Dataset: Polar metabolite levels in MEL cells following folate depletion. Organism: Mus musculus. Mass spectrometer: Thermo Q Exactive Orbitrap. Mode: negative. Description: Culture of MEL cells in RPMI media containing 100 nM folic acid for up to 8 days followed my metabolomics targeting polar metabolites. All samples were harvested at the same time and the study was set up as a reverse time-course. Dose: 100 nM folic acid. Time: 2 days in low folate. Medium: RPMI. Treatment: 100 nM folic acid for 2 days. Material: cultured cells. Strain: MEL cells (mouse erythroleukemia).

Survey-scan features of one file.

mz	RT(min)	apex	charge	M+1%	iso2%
266.071	7.70	1.3e5	-	-	-
218.023	7.70	1.1e5	-	-	-
354.084	7.70	8.4e4	-	-	-
236.025	7.70	5.1e4	-	-	-
120.067	7.70	4.9e4	-	-	-
407.064	7.70	4.8e4	-	-	-
166.997	7.70	4.8e4	-	-	-
88.012	7.70	4.5e4	-	-	-
393.151	7.70	4.5e4	-	-	-
118.023	7.70	4.4e4	-	-	-
132.031	7.70	4.0e4	-	-	-
282.253	7.70	3.8e4	-	-	-
129.069	7.70	3.8e4	-	-	-
270.102	7.70	3.3e4	-	-	-
305.033	7.74	9.8e4	-	-	-
400.075	7.74	4.2e4	-	-	-
257.968	7.74	3.8e4	-	-	-
297.047	7.77	1.1e5	-	-	-
232.925	7.77	7.7e4	-	-	-
433.196	7.77	7.2e4	-	-	-
152.036	7.77	5.2e4	-	-	-
341.074	7.77	5.2e4	-	-	-
174.041	7.77	4.4e4	-	-	-
226.182	7.77	4.4e4	-	-	-
179.036	7.77	4.2e4	-	-	-
201.114	7.77	3.3e4	-	-	-
116.960	7.81	3.3e5	-	-	-
149.046	7.81	3.1e5	-	-	-
348.030	7.81	1.4e5	-	-	-
131.035	7.81	9.4e4	-	-	-
129.015	7.81	8.9e4	-	-	-
259.131	7.81	7.2e4	-	-	-
173.958	7.81	4.9e4	-	-	-
118.999	7.81	4.2e4	-	-	-
235.171	7.81	3.9e4	-	-	-
137.025	7.81	3.7e4	-	-	-
272.945	7.81	3.7e4	-	-	-
127.052	7.81	3.6e4	-	-	-
128.980	7.81	3.4e4	-	-	-
242.177	7.81	3.4e4	-	-	-
365.137	7.81	3.2e4	-	-	-
165.020	7.85	6.2e5	-	-	-
219.176	7.85	1.7e5	-	-	-
412.111	7.85	8.5e4	-	-	-
312.173	7.85	7.6e4	-	-	-
188.940	7.85	6.1e4	-	-	-
166.958	7.85	5.8e4	-	-	-
249.035	7.85	5.6e4	-	-	-
221.155	7.85	5.4e4	-	-	-
207.014	7.85	4.6e4	-	-	-
154.015	7.85	4.2e4	-	-	-
144.067	7.85	4.0e4	-	-	-
162.013	7.85	3.6e4	-	-	-
135.945	7.89	1.3e5	-	-	-
170.997	7.89	9.9e4	-	-	-
222.045	7.89	9.9e4	-	-	-
207.035	7.89	9.6e4	-	-	-
116.929	7.89	8.7e4	-	-	-
129.025	7.89	7.8e4	-	-	-
163.113	7.89	4.9e4	-	-	-
228.206	7.89	4.2e4	-	-	-
213.016	7.89	3.3e4	-	-	-
122.968	7.93	2.2e5	-	-	-
381.544	7.93	1.3e5	-	-	-
245.044	7.93	1.1e5	-	-	-
145.051	7.93	7.3e4	-	-	-
174.017	7.93	7.1e4	-	-	-
315.024	7.93	5.3e4	-	-	-
168.051	7.93	5.0e4	-	-	-
163.062	7.93	4.6e4	-	-	-
229.001	7.93	4.6e4	-	-	-
245.115	7.93	4.4e4	-	-	-
211.098	7.93	4.3e4	-	-	-
100.988	7.93	4.0e4	-	-	-
151.997	7.93	3.9e4	-	-	-
164.057	7.93	3.8e4	-	-	-
246.978	7.93	3.8e4	-	-	-
95.980	7.97	4.0e5	-	-	-
321.047	7.97	3.7e5	-	-	-
425.059	7.97	2.6e5	1	14	-
248.701	7.97	2.3e5	-	-	-
344.037	7.97	2.2e5	2	22	-
259.005	7.97	1.9e5	-	-	-
830.106	7.97	8.7e4	-	-	-
138.942	7.97	7.5e4	-	-	-
414.542	7.97	6.3e4	-	-	-
382.552	7.97	5.8e4	-	-	-
227.079	7.97	4.6e4	-	-	-
89.794	7.97	4.4e4	-	-	-
194.869	7.97	3.5e4	-	-	-
184.968	7.97	3.5e4	-	-	-
212.018	8.01	1.1e5	-	-	-
134.048	8.01	9.0e4	-	-	-
300.040	8.01	8.5e4	-	-	-
364.120	8.01	8.1e4	-	-	-
127.040	8.01	8.1e4	-	-	-
423.042	8.01	7.1e4	-	-	-
381.091	8.01	6.8e4	-	-	-
74.025	8.01	5.7e4	-	-	-
378.135	8.01	4.7e4	-	-	-
253.094	8.01	4.1e4	-	-	-
201.078	8.01	3.9e4	-	-	-
369.100	8.01	3.8e4	-	-	-
132.982	8.01	3.8e4	-	-	-
349.032	8.01	3.7e4	-	-	-
221.083	8.01	3.6e4	-	-	-
264.055	8.04	5.9e5	1	11	-
383.116	8.04	2.6e5	1	15	-
262.094	8.04	1.4e5	-	-	-
130.051	8.04	1.4e5	-	-	-
402.062	8.04	1.1e5	-	-	-
107.934	8.04	8.9e4	-	-	-
220.066	8.04	7.6e4	-	-	-
166.023	8.04	7.3e4	-	-	-
348.088	8.04	5.5e4	-	-	-
189.041	8.04	5.0e4	-	-	-
126.020	8.04	4.9e4	-	-	-
503.197	8.04	3.2e4	-	-	-
144.976	8.08	2.3e5	-	-	-
125.900	8.08	1.8e5	-	-	-
399.101	8.08	1.4e5	-	-	-
250.094	8.08	1.3e5	-	-	-
96.985	8.08	8.3e4	-	-	-
72.970	8.08	7.2e4	-	-	-
360.073	8.08	6.2e4	-	-	-
150.939	8.08	4.1e4	-	-	-
293.035	8.08	3.5e4	-	-	-
141.020	8.08	3.3e4	-	-	-
128.981	8.08	3.1e4	-	-	-
101.025	8.12	5.9e5	-	-	-
384.052	8.12	4.7e5	-	-	-
152.981	8.12	2.7e5	-	-	-
149.034	8.12	8.3e4	-	-	-
113.025	8.12	6.3e4	-	-	-
215.013	8.12	5.6e4	-	-	-
179.057	8.12	5.6e4	-	-	-
196.075	8.12	5.5e4	-	-	-
250.948	8.12	5.3e4	-	-	-
207.015	8.12	4.6e4	-	-	-
192.040	8.12	4.3e4	-	-	-
235.171	8.12	4.0e4	-	-	-
112.041	8.12	3.8e4	-	-	-
343.030	8.12	3.8e4	-	-	-
386.036	8.12	3.8e4	-	-	-
281.151	8.12	3.6e4	-	-	-
279.234	8.12	3.3e4	-	-	-
90.972	8.16	5.4e5	-	-	-
382.064	8.16	1.3e5	-	-	-
172.971	8.16	8.5e4	-	-	-
94.978	8.16	6.1e4	-	-	-
80.012	8.16	4.8e4	-	-	-
321.014	8.16	4.7e4	-	-	-
233.155	8.16	3.9e4	-	-	-
248.974	8.16	3.9e4	-	-	-
163.113	8.16	3.5e4	-	-	-
194.906	8.16	3.4e4	-	-	-
133.015	8.20	2.2e5	-	-	-
171.078	8.20	1.4e5	-	-	-
94.993	8.20	1.2e5	-	-	-
125.900	8.20	1.0e5	-	-	-
173.082	8.20	9.1e4	-	-	-
158.083	8.20	5.0e4	-	-	-
138.988	8.20	4.2e4	-	-	-
137.987	8.20	3.9e4	-	-	-
172.958	8.24	4.0e5	-	-	-
164.039	8.24	2.3e5	-	-	-
80.965	8.24	1.0e5	-	-	-
232.925	8.24	7.9e4	-	-	-
143.035	8.24	7.3e4	-	-	-
170.053	8.24	7.2e4	-	-	-
173.958	8.24	6.0e4	-	-	-
154.948	8.24	5.7e4	-	-	-
369.009	8.24	5.4e4	-	-	-
250.039	8.24	5.2e4	-	-	-
135.045	8.24	4.9e4	-	-	-
121.041	8.24	4.6e4	-	-	-
192.973	8.24	4.4e4	-	-	-
226.182	8.24	4.1e4	-	-	-
124.041	8.24	3.9e4	-	-	-
246.978	8.24	3.4e4	-	-	-
95.980	8.27	4.3e5	-	-	-
156.944	8.27	1.3e5	-	-	-
243.063	8.27	1.3e5	-	-	-
208.047	8.27	9.9e4	-	-	-
337.042	8.27	9.3e4	-	-	-
129.025	8.27	9.0e4	-	-	-
164.981	8.27	7.4e4	-	-	-
137.941	8.27	5.8e4	-	-	-
322.051	8.27	5.3e4	-	-	-
216.033	8.27	5.0e4	-	-	-
334.060	8.27	4.5e4	-	-	-
235.122	8.27	4.2e4	-	-	-
284.268	8.27	4.0e4	-	-	-
124.988	8.27	3.6e4	-	-	-
401.059	8.31	5.7e5	-	-	-
76.970	8.31	4.3e5	-	-	-
277.105	8.31	3.3e5	-	-	-
172.002	8.31	3.0e5	-	-	-
342.078	8.31	1.3e5	-	-	-
170.994	8.31	1.3e5	-	-	-
